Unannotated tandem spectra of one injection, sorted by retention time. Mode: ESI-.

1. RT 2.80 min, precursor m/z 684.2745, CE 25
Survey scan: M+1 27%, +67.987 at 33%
112.9848 31%; 113.0308 7%; 174.9569 9%; 267.0731 8%; 283.2651 47%; 480.2407 8%; 480.3129 100%; 548.2957 18%

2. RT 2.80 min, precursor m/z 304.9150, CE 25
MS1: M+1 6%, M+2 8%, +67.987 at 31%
146.9607 17%; 174.9558 100%; 304.9154 4%

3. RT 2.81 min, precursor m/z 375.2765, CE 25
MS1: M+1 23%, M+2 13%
102.9561 100%; 112.9849 32%; 174.9564 42%; 214.1555 51%; 238.8802 22%; 241.2142 16%; 291.0917 43%; 359.1559 69%

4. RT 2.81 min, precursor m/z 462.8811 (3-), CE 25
91.9899 13%; 99.6425 11%; 112.9849 38%; 174.9550 72%; 186.2045 11%; 190.9283 49%; 213.5581 12%; 216.5271 14%; 234.9340 13%; 242.9440 48%; 256.1929 12%; 258.9226 22%; 300.2411 13%; 310.9287 13%; 326.9155 25%; 327.2339 40%; 395.2208 100%

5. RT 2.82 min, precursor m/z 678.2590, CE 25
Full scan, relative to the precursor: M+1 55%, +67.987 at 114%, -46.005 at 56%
98.0679 10%; 112.9847 13%; 174.9558 16%; 191.9452 10%; 214.7494 15%; 214.7696 11%; 236.9482 11%; 279.9908 15%; 298.0013 19%; 304.9403 10%; 325.9971 40%; 413.2253 13%; 518.2528 10%; 549.2221 9%; 564.2626 100%; 594.4741 11%; 632.2470 13%

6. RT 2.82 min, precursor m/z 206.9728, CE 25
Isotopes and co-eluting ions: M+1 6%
118.9924 12%; 162.9826 100%; 206.9729 50%

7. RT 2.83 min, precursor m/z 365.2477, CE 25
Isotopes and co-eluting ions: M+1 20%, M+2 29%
160.0598 30%; 160.9759 79%; 166.9245 77%; 174.9565 100%; 214.1272 80%; 228.9665 43%; 235.9286 44%; 353.0039 27%

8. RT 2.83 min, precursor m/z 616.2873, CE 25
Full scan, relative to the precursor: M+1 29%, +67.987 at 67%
85.1110 4%; 112.9850 6%; 121.1105 4%; 196.0390 8%; 283.2646 62%; 480.3111 100%; 548.2880 20%

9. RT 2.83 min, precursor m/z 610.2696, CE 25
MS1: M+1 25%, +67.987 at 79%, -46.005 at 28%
86.9068 8%; 196.0382 15%; 198.9283 8%; 214.9696 15%; 214.9897 14%; 279.9898 17%; 298.0007 54%; 380.9451 10%; 403.1906 8%; 406.8675 12%; 501.4509 8%; 564.2648 100%

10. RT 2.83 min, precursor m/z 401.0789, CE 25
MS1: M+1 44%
112.9851 73%; 180.9728 22%; 246.8078 11%; 248.9066 14%; 264.9382 10%; 291.9856 9%; 313.0988 34%; 313.1866 11%; 331.1100 100%; 357.0904 71%

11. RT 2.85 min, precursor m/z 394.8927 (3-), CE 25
87.1117 5%; 103.7393 6%; 112.9849 7%; 146.9380 32%; 174.9560 97%; 190.8903 9%; 190.9282 100%; 213.8096 11%; 240.0955 5%; 242.9441 33%; 258.9205 8%; 265.1513 8%; 268.3538 6%; 283.2441 36%; 327.2349 72%; 368.9968 6%; 384.4125 6%; 869.9214 7%

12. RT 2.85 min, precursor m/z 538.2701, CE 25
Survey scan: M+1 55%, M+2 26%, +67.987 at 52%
112.9849 15%; 126.9195 9%; 151.8418 9%; 188.1446 8%; 196.0372 12%; 211.0112 9%; 283.2650 100%; 301.9479 19%; 377.9821 10%; 480.3103 57%; 538.2728 23%

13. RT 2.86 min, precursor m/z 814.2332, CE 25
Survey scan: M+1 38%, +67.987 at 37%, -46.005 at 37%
112.9846 56%; 129.9761 47%; 141.8571 38%; 174.9552 100%; 266.9302 42%; 304.9403 57%; 396.4528 41%; 564.2669 65%

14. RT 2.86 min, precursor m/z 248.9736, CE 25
112.9849 100%; 180.9120 15%; 180.9236 9%; 180.9726 2%; 248.9739 67%

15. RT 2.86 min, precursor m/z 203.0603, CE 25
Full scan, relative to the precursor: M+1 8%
114.9379 8%; 118.9655 11%; 156.9987 7%; 158.9976 4%; 161.0129 100%; 175.0649 2%; 184.9498 2%; 201.0453 2%; 203.0604 23%

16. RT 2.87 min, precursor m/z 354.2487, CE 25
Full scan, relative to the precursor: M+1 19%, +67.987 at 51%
174.9552 41%; 218.9501 31%; 218.9828 100%; 239.9062 29%; 247.7876 22%; 257.9137 28%; 308.8927 29%; 326.9020 35%

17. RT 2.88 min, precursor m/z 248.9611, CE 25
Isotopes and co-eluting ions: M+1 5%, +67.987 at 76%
112.9849 100%; 180.9119 14%; 180.9231 9%; 180.9722 2%

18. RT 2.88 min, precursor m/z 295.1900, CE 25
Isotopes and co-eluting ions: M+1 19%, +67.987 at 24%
130.9830 11%; 136.9317 3%; 158.9782 87%; 159.9788 3%; 164.9268 21%; 174.9556 5%; 180.9230 8%; 226.9661 7%; 227.2020 100%; 248.9107 12%; 266.9014 5%; 295.1899 32%

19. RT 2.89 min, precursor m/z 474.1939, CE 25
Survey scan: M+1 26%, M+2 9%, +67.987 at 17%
103.9193 10%; 124.0010 4%; 139.0714 3%; 146.9746 15%; 174.9558 5%; 190.9650 100%; 202.1501 4%; 252.8118 4%; 255.2333 5%; 265.8513 4%; 313.1845 11%; 338.8790 8%; 357.1744 46%; 401.1648 38%; 474.1942 21%

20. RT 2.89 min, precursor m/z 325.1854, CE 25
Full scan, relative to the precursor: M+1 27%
76.9552 1%; 104.9534 1%; 108.9228 2%; 144.1314 1%; 144.9424 3%; 145.9409 2%; 146.9601 5%; 174.9560 7%; 178.9485 2%; 189.0081 10%; 213.8510 1%; 243.2741 1%; 256.9115 4%; 260.0110 1%; 273.8985 1%; 292.8213 1%; 325.1849 100%

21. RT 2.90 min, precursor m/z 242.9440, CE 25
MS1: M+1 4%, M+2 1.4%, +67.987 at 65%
146.9608 27%; 174.9559 100%

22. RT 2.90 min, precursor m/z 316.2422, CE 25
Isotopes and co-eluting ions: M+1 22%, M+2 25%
112.9849 100%; 180.9114 3%; 180.9238 3%; 180.9729 7%; 248.9028 18%; 248.9619 2%

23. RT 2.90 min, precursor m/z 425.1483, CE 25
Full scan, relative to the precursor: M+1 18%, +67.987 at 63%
111.9882 4%; 112.9851 9%; 146.9612 7%; 158.9783 11%; 174.9561 80%; 206.8575 3%; 241.1664 3%; 288.9376 48%; 296.0720 4%; 329.1652 5%; 357.1612 100%

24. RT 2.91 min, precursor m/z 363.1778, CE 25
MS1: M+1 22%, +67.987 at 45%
76.0912 3%; 112.9848 20%; 130.9824 4%; 158.9781 100%; 164.9269 5%; 174.9558 10%; 202.9289 3%; 226.9663 32%; 227.2016 11%; 248.9096 14%; 250.8968 5%; 294.8927 8%; 295.1891 22%; 319.1884 3%; 363.1787 42%

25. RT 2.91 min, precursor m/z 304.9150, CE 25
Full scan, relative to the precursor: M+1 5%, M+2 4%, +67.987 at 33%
146.9607 16%; 174.9559 100%; 304.9143 4%

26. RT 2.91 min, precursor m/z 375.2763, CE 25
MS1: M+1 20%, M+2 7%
102.9561 20%; 144.8705 10%; 174.9559 29%; 216.8650 14%; 291.0920 81%; 306.9153 14%; 331.1111 13%; 359.1552 100%

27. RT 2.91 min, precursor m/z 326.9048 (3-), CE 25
75.1700 3%; 102.9479 10%; 112.9851 5%; 116.9285 3%; 120.5166 3%; 146.9011 3%; 146.9382 82%; 146.9595 4%; 174.9559 100%; 181.0348 3%; 190.9285 78%; 215.6704 5%; 218.4441 3%; 229.1962 5%; 232.9946 3%; 242.9450 5%; 258.9240 3%; 282.8550 4%; 283.2443 27%; 298.8549 4%; 308.8925 9%; 326.9026 4%; 793.9158 3%; 841.1665 3%; 849.1208 3%; 922.3149 3%

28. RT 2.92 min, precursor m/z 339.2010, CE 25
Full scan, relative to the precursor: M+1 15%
134.9768 2%; 146.9393 2%; 158.9277 3%; 159.9468 2%; 186.9289 3%; 202.9636 2%; 203.9366 2%; 270.8933 3%; 271.2290 18%; 288.9034 5%; 289.3255 2%; 292.9138 5%; 301.8999 2%; 310.9269 3%; 339.2011 100%

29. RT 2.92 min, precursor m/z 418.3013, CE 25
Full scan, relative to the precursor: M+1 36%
140.0112 3%; 146.9599 3%; 174.9558 11%; 213.7828 3%; 213.8042 8%; 303.8996 3%; 304.9160 4%; 329.1414 5%; 418.3015 100%

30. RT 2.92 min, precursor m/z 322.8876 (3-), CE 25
102.9561 7%; 106.9279 25%; 112.9853 5%; 125.2640 5%; 139.3762 5%; 146.9602 7%; 174.9558 85%; 186.9294 43%; 186.9397 31%; 204.1893 4%; 213.7954 5%; 214.4553 6%; 217.5709 7%; 232.8926 13%; 236.8880 7%; 236.9714 5%; 238.9036 7%; 254.8640 6%; 254.9237 100%; 255.2342 28%; 276.8443 5%; 436.2941 5%; 529.4487 5%; 920.0300 5%; 956.8799 6%

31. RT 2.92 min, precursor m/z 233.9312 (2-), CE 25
75.8163 27%; 77.0147 24%; 82.0969 21%; 87.9693 22%; 101.9242 41%; 103.9191 21%; 133.4561 24%; 187.9876 100%; 188.9314 25%; 217.8843 26%; 267.7470 23%

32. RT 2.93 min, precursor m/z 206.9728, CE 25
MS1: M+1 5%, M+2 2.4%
118.9923 13%; 162.9826 100%; 206.9728 48%

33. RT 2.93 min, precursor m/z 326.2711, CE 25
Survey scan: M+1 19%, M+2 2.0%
102.9481 20%; 115.0934 14%; 146.9381 89%; 174.9559 100%; 189.9310 17%; 190.9285 50%; 214.1381 14%; 214.1578 29%; 275.9964 15%; 301.9469 20%; 305.0249 15%

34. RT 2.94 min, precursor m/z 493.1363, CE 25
112.9845 10%; 158.9781 20%; 174.9557 86%; 192.0107 8%; 268.1724 10%; 278.9168 17%; 288.9371 100%; 319.9852 8%; 357.1593 67%; 377.4398 7%; 444.8042 9%; 465.2462 9%

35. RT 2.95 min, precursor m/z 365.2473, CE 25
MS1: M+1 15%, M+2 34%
111.0556 21%; 160.9755 92%; 171.1086 20%; 174.9564 100%; 214.9582 42%; 228.9657 38%; 235.9254 23%; 297.2437 38%; 321.2931 64%

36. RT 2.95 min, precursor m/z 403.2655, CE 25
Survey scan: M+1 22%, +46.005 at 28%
112.9847 7%; 146.9584 3%; 154.9321 8%; 174.9559 5%; 198.9223 8%; 201.1398 2%; 403.2653 100%

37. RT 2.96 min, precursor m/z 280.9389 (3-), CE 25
82.6331 8%; 84.6550 7%; 112.9851 14%; 118.9655 20%; 153.6765 8%; 178.9709 9%; 188.1641 8%; 212.9332 74%; 214.8135 15%; 216.9224 11%; 220.2772 8%; 234.9333 100%; 256.1703 11%; 280.9415 18%; 285.4985 9%; 356.3958 8%; 363.3412 9%; 481.8890 9%; 572.6309 9%; 818.7138 10%

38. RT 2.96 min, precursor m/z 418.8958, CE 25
87.0522 12%; 119.0092 15%; 146.9609 23%; 162.9988 89%; 174.9559 100%; 188.8832 12%; 214.9495 19%; 216.2374 15%; 223.8901 11%; 282.9113 20%; 287.1219 15%; 288.9374 28%; 304.9155 49%; 331.1102 23%; 333.0021 27%; 350.8445 19%; 351.0152 23%

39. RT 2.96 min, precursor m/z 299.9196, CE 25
92.1283 23%; 95.0467 26%; 183.9126 49%; 187.9410 100%; 217.8994 29%; 231.9314 54%

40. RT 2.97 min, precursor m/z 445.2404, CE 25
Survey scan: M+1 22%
145.0079 6%; 174.9559 6%; 178.9488 4%; 188.9987 39%; 308.8969 10%; 309.3361 3%; 401.2536 3%; 415.2327 3%; 445.2409 100%

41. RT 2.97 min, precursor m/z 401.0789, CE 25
110.1515 9%; 112.9849 95%; 114.9110 7%; 170.9760 9%; 174.9554 24%; 180.9724 14%; 214.1998 12%; 248.9059 17%; 248.9588 9%; 264.9365 25%; 307.0227 9%; 313.0999 42%; 313.1847 29%; 331.1102 100%; 333.0013 17%; 357.0902 78%; 357.1742 25%

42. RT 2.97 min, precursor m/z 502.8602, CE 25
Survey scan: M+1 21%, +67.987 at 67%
127.9220 4%; 158.9794 5%; 167.0109 4%; 174.9559 51%; 259.9671 4%; 304.9146 100%; 366.8979 4%; 367.1990 10%; 434.8722 8%; 435.2869 41%; 453.8388 4%

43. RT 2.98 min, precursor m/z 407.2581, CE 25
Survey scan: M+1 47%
110.9842 14%; 155.0281 7%; 167.0117 31%; 174.9560 10%; 202.9183 10%; 217.9079 9%; 228.7395 7%; 239.2368 12%; 249.0063 7%; 254.9187 9%; 288.9002 15%; 338.8799 17%; 339.2013 13%; 407.2587 100%

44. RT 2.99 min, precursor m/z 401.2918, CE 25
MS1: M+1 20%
96.9595 7%; 112.9849 88%; 114.9241 7%; 174.9554 14%; 180.9719 14%; 248.9050 9%; 264.9383 21%; 313.0998 45%; 313.1847 43%; 331.1100 100%; 333.0023 10%; 343.1474 8%; 357.0896 65%; 357.1745 28%; 373.1933 11%

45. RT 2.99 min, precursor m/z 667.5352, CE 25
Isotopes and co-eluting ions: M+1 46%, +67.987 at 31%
255.2336 100%; 256.2379 5%; 667.5369 23%

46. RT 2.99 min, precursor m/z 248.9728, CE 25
112.9849 100%; 180.9119 14%; 180.9233 9%; 248.9739 43%

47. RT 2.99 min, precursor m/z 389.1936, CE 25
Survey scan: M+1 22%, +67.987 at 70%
112.9850 54%; 132.9953 8%; 146.9603 9%; 174.9558 100%; 184.7974 5%; 253.2177 50%; 276.8969 9%; 320.8859 5%; 321.2052 79%; 345.1315 6%; 389.1934 31%

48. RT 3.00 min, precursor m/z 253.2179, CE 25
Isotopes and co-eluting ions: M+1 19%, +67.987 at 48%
253.2180 100%

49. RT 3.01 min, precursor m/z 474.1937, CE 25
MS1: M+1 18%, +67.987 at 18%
103.9195 12%; 146.9747 13%; 175.9418 6%; 190.9648 100%; 215.1346 5%; 222.9542 4%; 255.2342 5%; 313.1847 24%; 338.8797 5%; 357.1752 59%; 401.1646 41%; 429.1968 4%; 474.1952 20%

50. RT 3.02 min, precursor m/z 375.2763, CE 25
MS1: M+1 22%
96.9591 100%; 102.9562 60%; 182.2094 49%; 216.1548 86%; 241.9647 50%; 325.8791 50%; 345.1490 52%

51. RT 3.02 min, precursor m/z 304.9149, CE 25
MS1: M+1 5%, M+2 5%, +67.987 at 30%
146.9607 17%; 174.9558 100%; 304.9148 4%

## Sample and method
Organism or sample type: Homo sapiens
Mass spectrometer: ABI Sciex 6600 TripleTOF
Preparation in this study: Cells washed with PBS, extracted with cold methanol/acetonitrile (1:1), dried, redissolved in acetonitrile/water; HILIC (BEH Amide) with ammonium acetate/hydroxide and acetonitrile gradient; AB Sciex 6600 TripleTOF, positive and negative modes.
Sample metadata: strain: PLC/PRF/5 (PLC) hepatocellular carcinoma cell line; material: Cultured cells; genotype: circLARP2 knockout; chromatography: HILIC; ACQUITY UPLC BEH Amide (100 x 2.1mm,1.7um)
Title: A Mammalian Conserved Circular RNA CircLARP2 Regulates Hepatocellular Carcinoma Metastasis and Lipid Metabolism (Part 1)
